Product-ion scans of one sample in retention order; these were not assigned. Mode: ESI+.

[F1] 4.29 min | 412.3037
MZ        Relative
===================
99.0476   1638
133.0998  2112
140.0802  1379
147.1132  2457
159.1156  1551
161.1219  1293
187.1494  1422
193.1267  1379
197.0730  1293
200.1144  1293
260.1828  2413
262.1156  1638
263.0827  1466
273.1767  1810
281.0952  1594
323.2422  1767
332.2580  1422
341.2449  9999
342.2516  4008
359.2549  4611
360.2648  1337
377.2955  1897
394.2229  1594
401.6500  1551
409.9070  1422
410.1339  2328
410.2363  2328
412.3034  1422

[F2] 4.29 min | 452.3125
MZ        Relative
===================
95.0860   1961
110.0684  1207
111.0713  1245
128.0668  1434
133.0513  1170
144.0281  1245
144.1024  1999
151.0351  1245
153.0907  1170
177.0436  1283
179.0903  1321
196.1406  1245
201.1580  1207
279.2331  1170
303.2102  1207
311.1857  1510
317.7269  1321
364.2419  1321
373.2072  1207
379.2637  1811
406.3035  1584
413.3106  2754
421.1950  1245
432.3232  1849
441.7810  1245
450.3271  1359
450.3722  1510
452.3170  9999

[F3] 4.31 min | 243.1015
MZ        Relative
===================
91.0551   572
104.0600  473
107.0497  3830
109.0674  671
113.9651  497
115.0457  547
123.0432  9999
124.0486  895
124.0782  622
127.0772  473
133.0648  7934
134.0639  1318
135.0741  547
149.0609  373
151.1107  696
152.0919  970
161.0745  597
171.1274  771
173.0576  522
181.1050  721
182.0161  423
205.1300  647
209.0117  398
212.1020  846
231.0839  771
233.8394  298
243.1000  7958

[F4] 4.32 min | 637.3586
MZ        Relative
===================
271.1423  686
299.1386  5107
333.1851  799
346.1958  607
348.2072  686
357.1452  658
358.1506  1957
359.1563  3818
387.1912  8232
388.1956  3430
389.1937  1041
406.2134  1900
464.2173  1266
465.2266  1372
466.2332  9999
467.2350  2165
468.2357  518
510.2554  770
511.2656  1299
512.2731  2187
513.2792  4223
514.2883  1080
589.3015  2700
590.3024  759
591.3187  8329
592.3222  2210
635.3402  3161
637.3573  5073

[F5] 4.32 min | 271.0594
MZ        Relative
===================
103.0535  421
106.0526  388
113.0997  843
119.0860  472
121.0273  371
123.1156  388
149.0215  826
159.0415  371
167.0711  270
173.1172  354
175.0418  455
175.1193  438
190.9505  506
191.9866  320
193.1143  388
198.0888  523
199.1467  388
210.1255  506
212.9762  337
215.0751  523
226.0355  371
244.7982  539
248.0877  371
253.0542  388
253.1131  287
255.2102  455
256.1628  421
271.0589  9999

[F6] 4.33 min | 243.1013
MZ        Relative
===================
84.0827   363
105.0687  508
107.0484  5248
110.0623  280
115.9366  508
121.0653  280
123.0430  8764
127.1339  467
131.0908  353
132.0508  342
133.0636  8808
134.0648  757
138.0628  301
145.0156  290
149.0577  467
157.0477  187
163.1115  228
172.1035  207
178.1662  322
178.9747  342
181.9871  342
199.1123  239
207.1354  290
230.0408  187
231.0880  270
243.1001  9999

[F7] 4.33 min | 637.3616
MZ        Relative
===================
271.1452  1700
297.1548  2038
299.1353  5527
300.1389  1319
331.1655  953
332.1697  777
346.1881  1027
357.1457  1041
358.1537  2112
360.1663  1451
387.1925  9999
388.1937  3960
389.1939  894
406.2133  1466
464.2221  1980
465.2163  2331
466.2329  9545
467.2350  4282
484.2524  821
512.2746  2624
513.2846  4311
589.3056  4223
591.3154  7817
592.3223  1627
593.3238  1877
634.3281  748
635.3420  4502
637.3633  4282

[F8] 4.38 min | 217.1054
MZ        Relative
===================
88.0832   912
133.1012  676
137.1308  777
140.0046  946
201.1106  608
217.1074  9999

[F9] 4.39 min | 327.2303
MZ        Relative
===================
107.0864  1981
110.0690  1368
114.9984  1462
133.1022  1368
134.1066  1462
135.1139  1792
141.1279  1415
144.0846  2075
145.0880  2170
147.1167  2264
153.0771  1650
159.1139  4480
171.0241  1368
181.0836  1556
197.1301  1745
197.1460  1462
200.1531  1415
203.1058  1368
222.1180  1462
254.2059  1887
288.1514  1698
291.1971  1792
308.8141  1556
309.2264  1839
314.1935  1792
325.1399  1510
325.2653  1839
327.2346  9999

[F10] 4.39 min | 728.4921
MZ        Relative
===================
100.1124  1315
121.1021  1086
145.0992  1343
187.1399  1428
213.1932  4257
231.0817  1000
241.1913  5258
312.2252  1914
315.1958  1343
357.2095  1257
383.2698  1485
395.2717  972
435.1301  1371
453.1384  1114
466.2996  2971
467.3078  2114
484.3127  1229
513.2410  1086
516.1643  1200
542.2891  972
560.1332  1028
579.3801  3227
603.2832  1028
631.8630  1086
659.2323  1428
664.2631  1028
726.4065  972
728.4916  9999

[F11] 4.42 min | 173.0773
MZ        Relative
===================
128.0002  901
137.0606  683
149.0027  519
149.9404  1394
151.9378  765
154.9648  492
155.9714  301
167.9501  547
173.0787  9999

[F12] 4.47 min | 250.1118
MZ        Relative
===================
105.0701  394
134.0452  1476
135.0486  532
152.0541  1102
154.9944  807
165.0230  335
167.0245  807
168.9533  689
182.0496  9193
187.1062  551
194.0504  1850
196.0571  512
198.0693  374
201.1039  354
211.1006  532
219.0392  315
235.0641  571
239.0285  374
239.9061  335
239.9456  295
240.0750  413
250.1111  9999

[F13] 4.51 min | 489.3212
MZ        Relative
===================
93.0699   2407
133.1006  2905
144.0942  1826
176.1509  2033
201.1615  2365
205.1812  2033
271.2001  1743
284.1852  2075
287.0972  1743
329.2445  1660
334.2173  1909
355.2540  1867
359.2604  1950
370.2516  2075
371.2539  2531
397.3005  2282
435.2702  2158
443.3169  2905
453.2832  4191
453.3090  3361
455.3348  1701
469.3310  2116
471.1996  1826
471.2758  3195
471.3111  3278
471.3463  1618
487.3580  2407
489.3206  9999

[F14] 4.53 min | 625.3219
MZ        Relative
===================
124.0742  809
126.0914  3816
136.0750  2710
148.0762  1348
149.0755  681
164.0699  4296
166.0877  809
182.0823  3886
183.0789  666
184.0946  1376
233.1514  582
273.1556  893
275.1728  1135
291.1697  752
293.1878  666
307.1667  4296
308.1622  695
309.1861  1731
313.1659  567
395.9781  567
411.9878  681
444.2416  766
471.3551  666
539.9987  638
622.0299  9999
623.0325  1390
623.3108  794
625.3217  1177

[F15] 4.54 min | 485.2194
MZ        Relative
===================
107.0849  535
121.0999  850
133.0658  494
141.8880  576
166.1364  604
171.1172  699
173.1309  1207
199.1497  1180
209.1324  892
217.0912  604
227.1416  686
241.1546  659
299.1981  1152
302.0389  604
315.2054  631
351.2338  1056
369.2407  9999
370.2492  1070
395.2966  631
413.3024  987
416.7559  535
447.2673  617
447.3075  850
465.2744  562
468.2504  768
482.2821  562
483.3080  1015
485.2258  672

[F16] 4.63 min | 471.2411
MZ        Relative
===================
131.0836  1504
149.1271  1466
161.1344  3271
173.1319  1654
175.1488  1954
183.1136  1692
195.1353  1542
200.1044  1316
203.1385  1504
215.1828  1730
231.1338  1578
247.1724  1316
294.2337  1578
299.1145  1278
310.2614  1354
323.2378  1504
335.2402  1390
336.1595  1390
337.2514  2444
353.2472  1316
355.2600  9999
356.2611  2180
372.2549  1578
373.2756  5488
391.2928  1466
417.2688  1428
453.2949  2406
471.2413  3459

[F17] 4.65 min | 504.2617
MZ        Relative
===================
145.1011  343
157.0999  355
159.1178  452
182.1015  337
197.1292  389
211.1468  406
223.1482  360
259.1666  641
268.1834  337
283.2074  406
293.1910  383
295.2156  435
335.2335  990
336.2401  778
353.2458  4650
354.2478  1110
355.2623  412
371.2584  9999
372.2636  2768
373.2690  578
389.2727  641
406.2966  2157
407.2961  687
411.2478  1252
424.3076  7118
425.3123  961
485.2837  406
504.2596  1413

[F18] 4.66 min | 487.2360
MZ        Relative
===================
145.1009  312
157.1020  261
173.1327  343
187.1513  208
199.1474  285
227.1421  210
237.1636  345
243.1770  292
245.1517  257
259.1703  353
335.2361  548
353.2480  2671
354.2506  590
371.2579  9999
372.2623  2820
373.2665  438
389.2693  1479
390.2716  296

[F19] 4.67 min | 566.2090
MZ        Relative
===================
142.0798  618
175.1585  583
179.1474  565
198.1500  565
201.1621  1255
228.1809  565
325.9817  583
353.1255  671
355.2645  848
371.2515  1395
391.2894  636
398.0763  583
409.2040  1749
427.2153  4716
429.2742  918
433.2383  1166
445.2241  6962
446.2251  2544
451.2574  689
463.2359  1820
477.1767  654
496.3385  601
525.1894  2456
526.1784  1166
541.7596  583
543.1945  9999
544.1858  2986
564.3348  583

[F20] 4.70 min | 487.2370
MZ        Relative
===================
119.0852  749
123.1156  1088
133.0998  1622
161.1251  962
173.1343  1747
177.1647  1123
185.1278  1461
189.1656  2281
199.1405  731
201.1581  945
203.1767  998
221.1940  767
231.1404  820
237.1667  1052
327.2245  962
353.2460  3100
354.2495  945
355.2615  802
371.2561  9999
372.2629  3423
389.2718  2353
412.2967  873
437.3163  784
447.2990  927
455.3169  820
464.2408  838
467.3112  891
485.3166  1390

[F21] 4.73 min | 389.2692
MZ        Relative
===================
133.1000  2524
135.1157  1775
157.1029  2014
159.1157  1809
171.1157  2729
173.1334  3379
187.1493  1604
191.1458  1399
195.1373  1877
199.1453  1467
213.1677  2627
215.1422  1741
229.1611  1911
253.1981  2798
287.1878  1330
335.2349  2763
337.2520  2423
351.1635  1330
351.2473  1399
353.2435  5253
355.1370  1365
355.2637  9999
356.2644  2695
371.2607  8427
372.2589  4299
373.2701  3447
374.2854  3071
389.2717  7270

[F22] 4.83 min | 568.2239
MZ        Relative
===================
157.1030  389
171.1203  330
356.2626  376
373.2743  449
393.2068  1366
394.2123  627
411.1823  330
411.2167  3371
429.2313  2868
430.2396  897
447.2420  1781
448.2550  369
465.2462  534
469.2921  673
487.3013  528
509.1886  442
510.2109  435
527.2008  4650
528.2068  963
529.2054  409
543.1805  369
545.2104  9999
546.2079  2480
547.2157  871
549.1870  376
563.2149  363
565.2113  449
566.2904  442

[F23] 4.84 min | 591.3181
MZ        Relative
===================
184.1219  746
223.1281  642
227.1168  573
283.1428  677
299.1340  4548
300.1460  781
314.1516  677
318.1625  1042
333.1822  1389
356.2522  590
361.3045  573
394.2124  764
406.2145  677
412.2336  590
421.2360  1354
448.2586  764
464.2135  2588
465.2164  1233
465.4100  590
466.2353  9999
467.2397  2031
468.2477  1059
521.6374  590
528.2090  729
546.2042  695
589.3047  3420
589.4383  590
591.3207  8959

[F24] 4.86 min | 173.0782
MZ        Relative
===================
116.0698  735
132.9548  735
149.9046  1224
149.9384  735
155.1101  939
166.0053  857
167.9489  1306
173.0793  9999

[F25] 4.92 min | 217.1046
MZ        Relative
===================
81.0667   730
92.0503   889
178.9939  413
191.1036  857
192.9785  571
212.0594  857
217.1052  9999

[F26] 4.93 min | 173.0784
MZ        Relative
===================
114.0874  865
116.0721  827
131.9842  1203
132.0062  1165
149.0021  1390
149.9519  601
150.0152  1542
155.0532  677
155.9756  601
156.9795  940
165.1128  1428
173.0783  9999

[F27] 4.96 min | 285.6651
MZ        Relative
===================
81.0709   1466
143.0553  1187
167.0349  853
175.0237  835
196.0911  1446
197.1123  1354
199.1514  835
200.1168  1058
203.1019  872
206.1137  3264
210.1118  872
214.1196  835
215.1202  3859
224.1256  9999
227.1810  1131
233.1298  5029
242.1403  2394
243.1380  853
251.1405  2746
254.1403  890
260.1462  3005
262.7757  816
263.1516  1744
269.1172  909
271.1255  1632
272.1524  5361
274.1560  2208
283.1567  1335

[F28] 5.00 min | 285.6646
MZ        Relative
===================
81.0693   1496
84.0815   1456
144.0634  1889
164.0808  1889
165.0894  1811
175.0165  1811
191.1105  2558
195.0697  1456
196.0934  2047
197.1118  2126
209.1198  1614
215.1190  4882
224.1264  6733
225.1273  3542
231.0804  1732
233.1302  9999
242.1323  8266
251.1417  6533
254.1097  1693
254.1443  2086
260.1443  7206
261.1402  2165
262.8134  1693
269.1087  1614
272.1525  9052
274.0440  1535
274.1582  4253
283.1591  4685

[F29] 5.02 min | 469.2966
MZ        Relative
===================
121.1030  2893
131.0869  2107
147.1144  1882
149.1332  2023
173.1344  4240
185.1272  1629
187.1475  4240
193.1167  1966
201.1627  2023
213.1649  2303
215.1797  5478
223.1492  1826
233.1517  2893
270.1945  1601
319.2388  1601
355.2644  3708
356.2704  1601
410.2543  1826
410.7467  1658
419.2646  1882
429.2281  2359
431.2924  2668
437.2723  1938
446.2861  2556
447.2427  4633
448.7831  1601
457.7874  5561
467.3199  9999

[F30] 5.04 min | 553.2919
MZ        Relative
===================
86.0965   936
130.0483  1010
163.0181  579
187.1423  876
191.1169  743
200.1520  803
237.1602  728
273.2174  565
293.2291  1010
329.1784  669
355.2621  951
399.3355  669
409.3096  594
417.3021  565
417.3400  803
438.2569  579
457.3276  1203
464.2200  743
475.7984  817
476.3178  609
511.3029  1560
512.3111  758
526.9879  817
527.2258  728
541.2832  594
550.4026  565
551.3573  639
553.2955  9999

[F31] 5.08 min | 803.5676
MZ        Relative
===================
171.1168  363
213.1648  266
231.1365  331
254.2094  239
279.2094  209
281.2250  241
299.1985  253
323.2386  651
337.2566  214
341.2477  9999
342.2514  1778
343.2603  443
355.2628  928
359.2586  5473
360.2593  1304
373.2761  1260
374.2741  412
375.2832  217
377.2665  1864
378.2700  448
395.2905  380
412.3062  796
413.3070  329
785.5508  205
789.5476  599
790.5538  329
803.5724  1216

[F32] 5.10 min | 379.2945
MZ        Relative
===================
81.0704   510
100.9825  471
121.1072  522
133.1018  535
135.1176  612
157.0566  764
165.1827  459
173.1309  586
175.0703  726
175.1139  522
194.1919  892
203.1096  510
227.1832  586
233.1548  535
255.1723  917
279.2116  497
281.2251  1121
341.2441  2905
342.2466  1860
344.2612  815
348.2833  1567
359.2557  2025
360.2542  1044
361.2849  2178
362.2965  713
365.3171  1299
377.2755  649
379.2940  9999

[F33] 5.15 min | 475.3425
MZ        Relative
===================
121.0994  939
133.1000  977
145.0979  1494
159.1153  2318
173.1326  958
175.1479  2529
177.1625  9999
178.1733  824
187.1459  2203
189.1642  2337
203.1774  996
215.1791  1053
217.1259  996
221.1512  1034
234.1521  900
253.2002  996
261.1830  843
263.1600  900
404.2339  958
429.3468  843
431.2705  1302
439.2899  862
439.3180  2988
457.3263  6054
458.2881  843
458.3331  881
473.2074  939
473.3186  2318

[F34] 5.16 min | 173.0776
MZ        Relative
===================
79.0687   788
122.0266  716
132.9296  896
149.9285  788
149.9601  538
150.0160  1290
150.9692  896
173.0787  9999

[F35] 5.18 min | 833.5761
MZ        Relative
===================
159.1143  748
161.1310  902
199.1508  654
335.2376  693
338.2545  544
353.2483  2355
355.2613  6132
356.2685  1600
371.2577  2140
373.2729  5175
374.2773  1232
389.2669  3552
390.2755  1341
391.2823  3855
392.2857  886
407.2778  4372
426.3226  6254
427.3254  891
429.2414  962
430.2265  611
431.2758  6030
447.2444  2304
448.2479  897
465.2487  847
632.4136  9999
632.9132  7006
633.4158  3117
633.9182  781

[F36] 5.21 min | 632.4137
MZ        Relative
===================
135.0757  358
145.1028  424
159.1176  305
161.1331  457
167.1043  278
195.1360  272
232.1350  312
275.2170  292
285.1875  278
337.2604  352
355.2632  1684
356.2630  530
373.2714  398
377.1997  272
393.2103  365
410.2831  285
411.2186  352
412.2211  318
420.2602  292
429.2310  908
447.2379  3667
448.2457  915
465.2559  1061
483.2539  418
614.4094  743
623.9080  438
624.4094  365
632.4153  9999

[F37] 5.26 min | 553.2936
MZ        Relative
===================
85.0279   1365
91.0554   1454
119.0835  783
147.1166  939
149.0988  806
157.1022  962
173.1325  1566
175.1477  1588
187.1500  1052
195.1366  806
197.1304  1252
201.1609  1811
205.1599  783
281.2209  806
310.1838  850
331.1891  939
355.2593  1230
373.2755  1052
429.2393  1141
447.2340  962
475.3373  1163
483.2643  806
509.2115  1588
527.1920  917
527.2329  1991
548.2847  895
551.3358  828
553.2929  9999

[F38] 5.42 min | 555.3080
MZ        Relative
===================
121.0992  853
125.1043  827
151.1133  1008
171.1093  1188
174.1028  878
175.1468  878
177.0563  1601
193.1247  1214
202.1059  1059
222.1595  878
223.1422  1550
274.1147  982
310.1047  956
315.2093  878
322.1265  1446
378.1208  853
391.6726  1085
423.3219  1059
439.0518  878
455.3885  1369
465.2461  1033
500.2990  853
512.3068  904
520.0156  878
520.3408  1964
531.8069  904
553.2844  1601
555.3104  9999

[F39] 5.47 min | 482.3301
MZ        Relative
===================
75.0261   7519
92.0522   4348
93.0688   1782
95.0813   1522
107.0873  1565
119.0852  1999
121.0995  3217
145.0994  2304
149.1306  2435
171.1148  2130
173.1300  2478
201.1604  2827
207.1874  1565
232.1397  2087
297.2266  1651
353.1970  2130
356.2729  1695
413.3007  3130
428.3061  2478
432.2888  1609
434.3206  3303
446.3070  6259
447.3083  2130
464.3116  9345
465.3286  1826
480.2192  1870
480.3103  3523
482.3272  9999

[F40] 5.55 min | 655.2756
MZ        Relative
===================
169.0835  177
171.0753  230
177.0640  193
227.9514  177
259.1565  193
270.0699  166
291.1724  278
296.1925  177
303.1727  188
304.8535  182
452.3457  177
464.2145  198
478.2520  193
493.2576  188
523.2351  241
524.3044  188
527.2673  204
536.2445  182
537.2541  466
538.2549  289
546.0727  198
582.2499  193
595.2459  364
596.2585  1152
597.2664  439
607.3052  262
653.3976  236
655.2771  9999

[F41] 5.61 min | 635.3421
MZ        Relative
===================
151.0911  363
202.1236  379
273.1587  411
285.1572  395
299.1371  2939
300.1425  529
301.1551  1998
302.1592  419
319.1708  332
333.1834  1130
334.1849  419
346.1912  1019
347.1964  782
348.2035  592
406.2139  1208
407.2153  419
421.2346  766
447.2116  442
452.2297  363
464.2183  3523
465.2240  5292
466.2317  1841
510.2606  355
587.2726  403
589.3032  9999
590.3070  4304
591.2967  790
593.3260  332

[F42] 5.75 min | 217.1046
MZ        Relative
===================
93.0709   814
111.0426  633
135.9688  995
171.1211  814
174.1854  905
182.1083  1357
191.9781  498
217.1021  9999

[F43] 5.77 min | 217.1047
MZ        Relative
===================
92.9447   1120
133.9240  1351
139.0774  1042
149.0811  965
150.9699  965
159.0004  734
174.9493  1158
174.9852  965
182.0402  540
194.1026  1312
217.1029  9999

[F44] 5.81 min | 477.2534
MZ        Relative
===================
134.1096  554
149.0957  727
159.1188  669
162.1367  427
163.0762  739
173.1329  346
193.1538  450
211.1172  416
298.1603  450
298.3738  450
337.2490  358
395.2197  646
413.2396  1675
425.3096  381
431.2450  3232
432.2514  1005
439.3263  370
444.2953  462
449.2560  9999
450.2560  2193
457.3027  774
462.2121  508
463.2964  416
467.2622  1178
474.3322  427
474.3709  485
475.3409  462
477.2542  3291

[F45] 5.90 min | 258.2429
MZ        Relative
===================
95.0808   696
107.0838  928
123.1175  928
143.0597  986
143.1766  580
149.1349  580
161.1338  724
173.9833  724
178.0874  1044
199.2212  522
204.1078  928
210.2194  898
212.2422  1623
215.9438  522
222.2203  1362
225.1447  666
228.2301  3332
235.9250  522
237.1430  1276
240.2296  1681
241.2224  493
241.2436  522
245.8570  870
246.1527  1044
254.1489  1739
258.2446  9999

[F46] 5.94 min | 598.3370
MZ        Relative
===================
162.0538  9721
163.0589  1008
164.0688  355
190.0508  2593
191.0504  382
192.0667  476
208.0590  9999
209.0631  1026
255.2142  401
313.2122  578
355.2617  429
356.2709  355
362.2774  355
382.1529  355
402.3111  327
457.2597  550
475.7993  336
515.3063  345
529.2711  532
547.2999  448
565.3063  420
575.2854  560
580.3171  448
581.3325  401
595.4044  597
596.2325  401
596.3212  541
598.3412  1595

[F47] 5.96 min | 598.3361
MZ        Relative
===================
146.0583  1977
156.0750  895
162.0539  9999
163.0601  951
181.0999  709
189.1592  821
190.0488  3842
192.0647  1157
201.1589  709
208.0612  9794
209.0634  970
355.2586  1642
373.1623  634
373.2745  1157
389.2801  690
440.3352  821
457.2538  1698
467.3305  765
485.3288  1045
516.3281  1100
537.3687  709
547.2935  1250
548.2933  1045
565.3166  989
568.2752  653
595.3090  970
596.2841  895
598.3427  1772

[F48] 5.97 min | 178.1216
MZ        Relative
===================
98.9593   912
119.0509  1193
120.0526  1158
122.0619  877
172.9434  702
178.1238  9999

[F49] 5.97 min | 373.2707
MZ        Relative
===================
109.1014  3807
116.0737  4125
118.0864  3807
121.9572  6027
123.1146  4921
131.0872  3807
133.1017  7138
145.0991  4601
147.1177  6666
150.0973  4125
161.0919  6347
173.1365  7458
187.1388  4759
206.0121  4759
215.0194  3967
215.1771  4125
217.1609  4442
241.1577  4759
257.1521  4125
264.1419  4921
284.1914  4284
295.1934  6027
327.9505  4601
355.2187  3967
355.2652  8249
356.2645  9999
357.2817  6981
371.7285  6504

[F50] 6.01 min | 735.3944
MZ        Relative
===================
123.1173  2527
141.0171  1578
159.0288  1684
161.1343  1544
177.0415  1894
177.1637  2491
187.1516  1859
190.1664  2035
191.1796  2386
203.1814  4560
205.1597  3264
205.2010  1719
233.1660  1299
235.1700  1578
245.0295  1825
391.3166  1333
399.1373  1333
409.3512  4841
410.3474  1333
437.3058  1473
437.3416  7226
438.3529  2246
455.3133  1930
455.3539  9999
456.3521  1509
689.3864  1509
732.3992  1509
733.3481  1578

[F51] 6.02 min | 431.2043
MZ        Relative
===================
81.0708   688
107.0873  372
111.0457  648
117.0788  358
125.0612  386
129.0556  441
133.0653  9999
134.0683  1708
145.0989  716
159.1149  633
163.0749  413
171.0322  468
193.1040  372
202.1061  441
205.1076  386
229.1591  441
231.1021  427
233.1183  468
243.1691  386
257.2319  551
279.1176  757
297.1328  5122
298.1356  454
299.1403  496
340.2625  372
395.2731  840
413.2969  868
428.3851  372

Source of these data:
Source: Mus musculus
Instrument: Bruker impact HD (Q-TOF)
This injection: time: embryonic day 15.5
Study: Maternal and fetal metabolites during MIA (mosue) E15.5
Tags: pregnancy, microbiome, fetomaternal, E15.5
